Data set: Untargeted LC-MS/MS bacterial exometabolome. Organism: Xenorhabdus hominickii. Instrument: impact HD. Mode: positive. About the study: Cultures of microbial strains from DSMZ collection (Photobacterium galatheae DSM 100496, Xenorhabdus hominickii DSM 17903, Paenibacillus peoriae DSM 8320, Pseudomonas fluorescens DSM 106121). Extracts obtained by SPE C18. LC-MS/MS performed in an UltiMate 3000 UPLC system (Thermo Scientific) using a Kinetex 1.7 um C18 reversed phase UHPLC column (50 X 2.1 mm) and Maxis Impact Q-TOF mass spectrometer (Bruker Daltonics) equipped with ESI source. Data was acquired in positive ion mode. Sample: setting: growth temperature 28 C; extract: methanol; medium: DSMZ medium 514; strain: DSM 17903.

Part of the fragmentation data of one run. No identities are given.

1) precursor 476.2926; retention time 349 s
Peak m/z	RelativeIntensity
476.293	100
474.277	28
421.239	2
420.225	10
419.218	3
418.213	2
364.164	8
363.160	21
308.099	3
307.092	14
299.048	3
277.126	2
252.027	3
251.024	20
228.959	2
184.857	1
175.003	1
147.081	2
128.916	2

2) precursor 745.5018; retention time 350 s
Peak m/z	RelativeIntensity
745.511	20
552.502	6
551.501	14
519.254	9
195.979	5
194.975	100

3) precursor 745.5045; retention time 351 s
Peak m/z	RelativeIntensity
745.505	24
604.536	5
603.538	7
573.484	6
552.506	11
551.501	22
475.234	5
228.958	4
194.975	100
128.914	6

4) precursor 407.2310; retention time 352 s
Peak m/z	RelativeIntensity
407.230	100
351.166	5
245.091	2
186.964	9
104.948	13

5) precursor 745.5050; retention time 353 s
Peak m/z	RelativeIntensity
745.500	22
603.534	5
573.477	7
553.513	5
552.501	11
551.497	19
407.232	6
194.974	100
110.063	4

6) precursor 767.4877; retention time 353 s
Peak m/z	RelativeIntensity
767.484	100
765.540	5
685.447	4
520.265	10
519.257	9
503.266	4
475.236	4
407.234	5
385.178	3
325.183	3
266.877	4
228.961	6
216.959	6
198.947	32
194.975	4
186.969	3
163.973	4
104.947	4

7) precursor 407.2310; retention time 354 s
Peak m/z	RelativeIntensity
407.231	100
351.168	4
323.140	4
186.968	3
184.860	9
162.015	4
146.969	4
104.949	23

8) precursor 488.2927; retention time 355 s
Peak m/z	RelativeIntensity
488.292	100
486.363	2
433.231	3
432.224	8
408.236	3
407.233	10
363.157	2
253.084	2
186.964	6
184.857	3
175.004	3
128.915	2
104.949	9

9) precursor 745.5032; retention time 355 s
Peak m/z	RelativeIntensity
745.504	21
603.529	7
573.491	7
552.499	12
551.503	27
228.960	7
194.974	100

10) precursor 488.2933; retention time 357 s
Peak m/z	RelativeIntensity
488.294	100
433.237	3
432.225	8
408.237	3
407.233	8
363.158	3
268.978	3
264.102	4
186.967	9
185.867	3
184.860	6
163.075	3
163.005	3
107.006	3
104.948	11

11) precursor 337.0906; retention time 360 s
Peak m/z	RelativeIntensity
337.090	23
319.166	5
186.967	13
175.005	16
121.022	6
107.924	6
104.948	100
90.933	9

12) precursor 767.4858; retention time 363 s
Peak m/z	RelativeIntensity
767.486	100
765.541	5
723.519	4
685.436	3
625.517	3
520.254	3
519.253	7
503.264	3
497.224	3
475.244	6
423.168	3
315.213	8
268.977	6
244.932	3
228.962	4
216.960	7
198.946	61
163.975	5

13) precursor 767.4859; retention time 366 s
Peak m/z	RelativeIntensity
767.487	100
749.489	2
686.438	2
625.526	2
603.542	4
525.247	2
520.265	3
519.273	5
475.237	6
451.191	3
228.959	6
216.958	5
198.947	45
163.978	4
137.018	2

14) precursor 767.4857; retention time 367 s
Peak m/z	RelativeIntensity
767.484	100
749.471	3
693.445	2
685.437	3
625.516	3
520.263	2
519.259	8
510.491	3
503.297	2
497.222	6
475.238	3
451.221	3
287.177	6
270.949	2
216.959	6
198.947	43
185.857	3
163.974	4

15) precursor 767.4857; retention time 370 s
Peak m/z	RelativeIntensity
767.486	100
765.439	5
764.461	2
685.454	3
685.416	2
604.383	5
520.262	3
519.254	8
510.486	2
503.276	6
475.235	5
423.174	3
228.958	4
224.857	2
216.960	4
199.949	3
198.946	41
120.926	2

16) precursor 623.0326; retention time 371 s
Peak m/z	RelativeIntensity
623.032	100
621.364	13
558.014	25
541.009	8
540.002	76
477.983	30
475.988	15
455.986	10
415.964	9
413.968	12
393.962	12
351.948	7
331.939	5

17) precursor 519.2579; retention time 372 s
Peak m/z	RelativeIntensity
519.259	100
517.467	2
517.370	4
465.239	2
444.376	2
301.194	2
239.041	2
228.962	3
223.034	1
195.039	2
186.964	2
184.856	3
172.952	2
123.077	4
104.948	5

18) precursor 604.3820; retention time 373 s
Peak m/z	RelativeIntensity
604.381	100
602.367	17
549.329	3
548.316	6
546.302	2
521.272	1
520.259	2
519.257	7
474.239	1
346.774	1
228.962	1
184.858	1

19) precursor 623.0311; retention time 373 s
Peak m/z	RelativeIntensity
623.032	100
621.366	27
559.016	5
558.011	31
541.004	9
540.003	79
477.984	30
475.984	15
455.980	16
415.964	10
413.965	11
393.962	14
351.946	5
331.940	5
291.919	5
289.926	5
184.859	4

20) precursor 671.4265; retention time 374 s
Peak m/z	RelativeIntensity
671.426	100
669.416	3
615.368	3
605.389	3
604.384	11
602.352	3
590.357	3
520.257	4
519.257	7
450.261	4
449.264	3
408.235	15
407.230	62
361.205	13
360.201	60
351.164	4
256.242	3
228.962	4
184.859	8
176.034	3

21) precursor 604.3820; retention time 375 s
Peak m/z	RelativeIntensity
604.382	100
602.366	24
549.321	3
548.316	8
546.303	3
520.264	3
519.257	5

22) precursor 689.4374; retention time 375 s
Peak m/z	RelativeIntensity
689.438	100
687.433	5
686.509	4
686.440	24
633.378	4
606.381	3
605.389	12
604.380	24
552.505	6
551.505	15
548.468	2
547.469	7
545.462	3
538.490	5
537.486	10
517.315	5
508.692	2
301.196	3
244.823	2
237.200	3
184.862	3
120.925	2

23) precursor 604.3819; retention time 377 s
Peak m/z	RelativeIntensity
604.382	100
602.367	67
549.318	3
548.315	7
547.306	3
546.301	10
520.263	6
519.254	16
184.860	3

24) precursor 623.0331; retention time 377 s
Peak m/z	RelativeIntensity
623.033	100
621.356	10
559.014	4
558.015	40
541.005	14
540.002	92
477.984	32
475.988	15
457.971	5
455.980	23
415.963	12
413.971	14
393.959	13
373.952	8
289.929	5
228.962	8
204.949	5

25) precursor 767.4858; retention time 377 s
Peak m/z	RelativeIntensity
767.484	100
765.476	4
689.443	7
685.435	6
625.522	3
605.378	2
604.386	7
603.547	4
520.252	2
519.258	5
510.482	3
499.284	2
497.217	4
475.235	7
315.209	6
287.177	4
228.957	2
216.958	15
199.948	3
198.947	56
184.860	3
140.028	2

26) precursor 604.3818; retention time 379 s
Peak m/z	RelativeIntensity
604.381	100
602.366	34
549.316	2
548.316	9
547.304	2
546.300	3
536.332	3
535.324	6
520.259	10
519.254	21
474.234	2
381.282	2
279.135	2
184.859	5
64.924	2

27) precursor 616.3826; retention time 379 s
Peak m/z	RelativeIntensity
616.382	100
562.331	1
561.314	2
560.318	9
540.000	2
537.322	1
536.327	6
535.322	18
486.236	1
477.976	1
266.871	1
226.854	1
184.860	1

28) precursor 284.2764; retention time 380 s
Peak m/z	RelativeIntensity
284.276	100
121.062	10
72.917	9
60.026	12

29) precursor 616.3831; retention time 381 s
Peak m/z	RelativeIntensity
616.382	100
562.329	3
561.320	3
560.313	7
558.008	1
540.002	3
537.327	1
536.324	6
535.319	13
504.256	1
477.982	1
455.980	1
413.965	1
346.776	1
331.932	1
308.867	1
266.874	1
246.128	1
242.824	1
228.958	1
184.860	1
104.949	1

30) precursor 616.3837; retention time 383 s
Peak m/z	RelativeIntensity
616.382	100
614.574	1
562.320	3
561.322	3
560.326	5
558.015	3
540.003	8
536.325	6
535.322	18
477.981	2
455.980	1
373.949	1
371.144	1
353.943	2
338.107	1
337.088	1
269.849	1
266.872	2
226.852	4
186.965	2
184.861	7
104.948	1

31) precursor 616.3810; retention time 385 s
Peak m/z	RelativeIntensity
616.381	100
563.327	2
562.332	5
561.319	4
560.361	2
560.316	6
558.011	2
540.000	5
536.327	6
535.323	20
486.242	2
477.989	3
475.991	2
346.777	3
337.259	2
337.089	3
308.866	4
244.828	2
228.962	4
226.854	5
184.858	7
104.949	4

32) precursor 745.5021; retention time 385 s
Peak m/z	RelativeIntensity
745.498	15
603.537	4
573.483	5
552.508	8
551.503	15
194.975	100

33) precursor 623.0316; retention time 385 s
Peak m/z	RelativeIntensity
623.033	100
619.411	4
558.014	28
541.002	8
540.002	72
477.981	26
475.988	12
455.986	12
415.967	9
413.968	10
393.960	10
373.952	4
351.946	5
331.943	6
309.934	8
289.927	5
284.793	4
184.859	8

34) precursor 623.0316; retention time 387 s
Peak m/z	RelativeIntensity
623.032	100
558.013	26
541.003	8
540.003	79
478.983	8
477.983	31
475.990	19
457.975	4
455.978	11
416.954	4
415.960	13
413.967	11
393.960	17
353.943	6
351.943	5
331.937	7
329.942	5
247.910	5
184.859	5

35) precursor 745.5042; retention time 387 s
Peak m/z	RelativeIntensity
745.505	21
552.507	11
551.502	23
194.975	100
184.859	6

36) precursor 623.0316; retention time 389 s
Peak m/z	RelativeIntensity
623.032	100
558.015	26
540.997	8
540.002	84
477.983	29
475.986	18
457.975	5
455.978	18
415.963	15
413.962	10
393.961	15
351.947	9
349.950	6
331.938	7
291.920	5
289.926	6
269.917	5
184.859	10

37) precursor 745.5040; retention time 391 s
Peak m/z	RelativeIntensity
745.501	15
573.479	6
552.504	6
551.503	17
346.776	4
195.980	4
194.975	100

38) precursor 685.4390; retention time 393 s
Peak m/z	RelativeIntensity
685.437	100
683.484	3
682.486	3
548.475	2
547.478	2
523.459	2
520.255	4
519.261	11
510.485	2
506.454	2
492.468	4
448.708	2
346.777	2
337.096	2
294.969	2
284.799	3
184.860	6
182.861	2
181.989	2
163.972	3
162.872	2
120.925	2

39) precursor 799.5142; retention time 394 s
Peak m/z	RelativeIntensity
799.514	100
796.489	1
737.481	1
733.479	3
732.469	8
730.453	2
665.421	2
664.416	4
663.408	9
490.317	1
489.299	9
488.293	25
408.236	5
407.231	32
346.771	1
280.144	2
279.135	5
219.099	2
176.035	1
151.041	3

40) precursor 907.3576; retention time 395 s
Peak m/z	RelativeIntensity
907.358	100
904.541	1
903.589	1
887.382	1
886.383	2
770.294	1
769.518	1
769.296	1
768.490	2
768.281	1
767.485	5
732.481	1
730.467	1
727.516	1
337.092	1
312.136	1
248.148	1
163.040	1
124.983	1
124.047	1

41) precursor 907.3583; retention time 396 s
Peak m/z	RelativeIntensity
907.357	100
887.384	1
886.374	2
768.489	1
768.298	1
767.488	3
726.513	1
515.197	1
198.945	1

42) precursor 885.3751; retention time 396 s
Peak m/z	RelativeIntensity
885.375	100
809.320	6
808.325	17
807.326	42
769.295	8
768.298	32
767.295	48
749.501	8
748.496	20
729.275	7
690.253	13
689.247	21
649.211	19
611.193	5
571.166	7
495.129	11
455.094	7
377.044	7
120.048	6
119.044	68
91.010	9
83.000	5

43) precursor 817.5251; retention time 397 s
Peak m/z	RelativeIntensity
817.525	100
815.577	2
815.510	2
814.595	1
814.531	4
761.460	3
748.501	2
746.481	1
736.472	3
734.465	1
733.471	8
732.473	16
731.456	1
730.480	1
664.424	2
652.410	2
651.407	2
645.414	2
551.497	2
284.795	2
283.003	1
244.931	1

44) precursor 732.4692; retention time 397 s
Peak m/z	RelativeIntensity
732.469	100
730.453	55
677.409	3
676.404	5
674.387	4
554.516	5
537.504	6
536.500	15
310.293	4

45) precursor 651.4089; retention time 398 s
Peak m/z	RelativeIntensity
651.408	100
649.394	51
596.351	5
595.343	7
593.326	7
475.259	2
346.772	3
338.093	3
337.093	6
284.793	3
279.137	5
266.872	3
249.088	3
184.858	11

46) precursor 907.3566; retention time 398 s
Peak m/z	RelativeIntensity
907.355	100
888.376	2
886.392	2
774.513	4
769.492	2
768.479	8
767.486	15
752.546	2
748.514	2
745.464	2
744.464	4
730.453	2
728.525	2
727.524	4
726.516	4
663.411	5
346.117	2
198.947	3
184.861	2
124.045	3

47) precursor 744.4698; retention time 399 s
Peak m/z	RelativeIntensity
744.470	100
691.419	1
690.420	2
689.408	2
688.404	5
665.425	1
664.413	3
663.411	9
632.337	1
573.487	1
552.509	1
551.497	3
284.796	1
194.975	10

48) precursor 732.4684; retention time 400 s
Peak m/z	RelativeIntensity
732.469	72
730.455	45
663.414	6
555.517	11
554.512	28
538.508	7
537.505	38
536.500	100
519.495	5
518.488	8
328.307	4
311.298	5
310.295	26
292.282	14
244.205	17

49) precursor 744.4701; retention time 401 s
Peak m/z	RelativeIntensity
744.470	100
690.420	2
689.414	2
688.405	6
665.416	2
664.411	12
663.409	33
552.498	2
551.504	2
194.975	12

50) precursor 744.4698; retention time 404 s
Peak m/z	RelativeIntensity
744.469	100
688.409	4
665.418	4
664.413	26
663.411	71
551.500	4
194.974	26

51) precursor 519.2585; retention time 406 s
Peak m/z	RelativeIntensity
519.258	100
517.460	5
517.415	3
517.377	3
516.442	2
444.378	2
381.148	1
242.832	1
186.966	1
184.860	8
132.948	2
123.076	1

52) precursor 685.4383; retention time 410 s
Peak m/z	RelativeIntensity
685.438	100
683.439	1
549.486	9
547.456	1
545.449	1
523.473	3
520.260	1
519.261	6
512.494	2
494.491	2
421.125	1
375.234	1
346.776	2
293.151	1
284.272	1
266.869	1
237.198	1
184.860	3
181.051	1
163.980	1
132.948	1
64.924	1

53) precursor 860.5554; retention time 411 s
Peak m/z	RelativeIntensity
860.556	100
858.539	31
804.490	2

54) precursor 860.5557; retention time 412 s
Peak m/z	RelativeIntensity
860.556	100
858.540	25
805.498	1
804.487	2

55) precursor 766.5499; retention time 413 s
Peak m/z	RelativeIntensity
766.548	100
686.443	2
685.432	3
592.515	2
591.512	8
590.512	21
519.258	1
216.959	1
198.947	6
102.084	1

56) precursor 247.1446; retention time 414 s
Peak m/z	RelativeIntensity
184.857	13
165.088	5
148.052	29
124.047	100
107.016	14
65.981	6

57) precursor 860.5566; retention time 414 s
Peak m/z	RelativeIntensity
860.556	100
858.542	43
804.492	3

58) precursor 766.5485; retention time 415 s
Peak m/z	RelativeIntensity
766.549	100
763.502	2
686.440	2
685.436	3
592.517	2
591.515	8
590.510	23
520.258	1
519.246	1
475.239	1
198.947	4

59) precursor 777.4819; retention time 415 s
Peak m/z	RelativeIntensity
777.481	100
775.543	1
775.456	1
774.522	1
724.434	2
723.436	5
722.420	2
721.420	4
649.351	1
647.333	1
553.453	1
507.282	1
497.236	1
437.224	1
367.098	1
349.080	1
284.800	1
279.138	1
266.869	1
184.859	1
175.000	1
151.039	1

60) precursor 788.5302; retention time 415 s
Peak m/z	RelativeIntensity
788.531	100
786.660	2
786.533	6
770.522	3
750.502	6
736.436	4
735.433	11
734.472	10
732.508	9
722.467	3
550.495	4
549.487	5
446.712	4
284.793	4
235.111	2
197.052	2
184.860	4
160.947	2
104.947	3

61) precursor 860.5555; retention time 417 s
Peak m/z	RelativeIntensity
860.555	100
858.541	32
804.492	2
802.473	1
791.502	2
780.498	2
779.502	3
777.480	4

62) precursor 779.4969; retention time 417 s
Peak m/z	RelativeIntensity
779.496	100
777.480	77
723.434	3
721.413	4

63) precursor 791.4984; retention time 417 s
Peak m/z	RelativeIntensity
791.496	100
789.540	1
788.529	2
736.433	2
735.433	4
734.475	2
